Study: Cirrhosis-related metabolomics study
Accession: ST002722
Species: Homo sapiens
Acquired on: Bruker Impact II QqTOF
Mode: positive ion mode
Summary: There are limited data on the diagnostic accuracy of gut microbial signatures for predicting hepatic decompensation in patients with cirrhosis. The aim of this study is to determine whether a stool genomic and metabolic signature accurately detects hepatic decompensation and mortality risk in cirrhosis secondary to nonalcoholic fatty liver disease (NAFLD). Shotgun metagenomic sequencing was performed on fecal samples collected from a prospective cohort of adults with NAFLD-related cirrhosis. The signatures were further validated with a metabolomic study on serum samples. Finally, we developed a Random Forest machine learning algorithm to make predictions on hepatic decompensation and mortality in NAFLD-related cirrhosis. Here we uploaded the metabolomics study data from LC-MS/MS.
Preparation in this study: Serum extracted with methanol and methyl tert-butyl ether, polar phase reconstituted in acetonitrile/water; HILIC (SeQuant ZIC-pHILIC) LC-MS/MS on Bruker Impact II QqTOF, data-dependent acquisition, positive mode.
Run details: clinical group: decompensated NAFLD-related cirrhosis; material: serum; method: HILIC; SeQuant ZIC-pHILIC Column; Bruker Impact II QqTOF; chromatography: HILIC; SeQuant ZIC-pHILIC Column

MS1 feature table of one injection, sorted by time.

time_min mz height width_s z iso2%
20.52 305.968 5.1e2 3 - -
20.52 116.986 6.1e2 5 - -
20.53 217.038 7.5e2 4 - -
20.53 315.232 8.4e2 12 - -
20.54 163.019 6.7e2 22 - -
20.54 173.985 6.5e2 17 - -
20.56 158.997 6.4e2 5 - -
20.58 246.206 7.8e2 12 - -
20.64 177.007 5.3e2 5 - -
20.64 140.069 6.9e2 6 - -
20.74 217.038 6.8e2 50 - -
20.74 329.208 4.5e2 3 - -
20.75 140.069 6.1e2 3 - -
20.77 277.010 5.6e2 2 - -
20.78 116.986 6.5e2 5 - -
20.81 140.069 1.1e3 6 - -
20.81 277.014 5.7e2 6 - -
20.83 219.052 4.3e2 2 - -
20.87 158.997 7.2e2 40 - -
20.87 116.986 6.8e2 2 - -
20.89 172.989 4.5e2 4 - -
20.89 329.210 6.9e2 13 - -
20.89 125.071 3.6e2 1 - -
20.93 173.986 5.4e2 4 - -
20.93 175.029 1.1e3 4 - -
20.98 246.206 7.8e2 20 - -
21.01 116.987 7.8e2 5 - -
21.10 177.008 5.9e2 3 - -
21.12 315.232 8.5e2 24 - -
21.12 277.012 6.1e2 4 - -
21.13 173.985 5.0e2 5 - -
21.15 246.205 6.5e2 4 - -
21.21 82.026 7.3e2 8 - -
21.21 305.968 5.9e2 2 - -
21.21 132.102 4.5e2 5 - -
21.23 246.206 5.7e2 5 - -
21.23 219.054 4.8e2 5 - -
21.25 155.975 1.1e3 13 - -
21.26 116.986 6.8e2 20 - -
21.28 173.985 5.7e2 7 - -
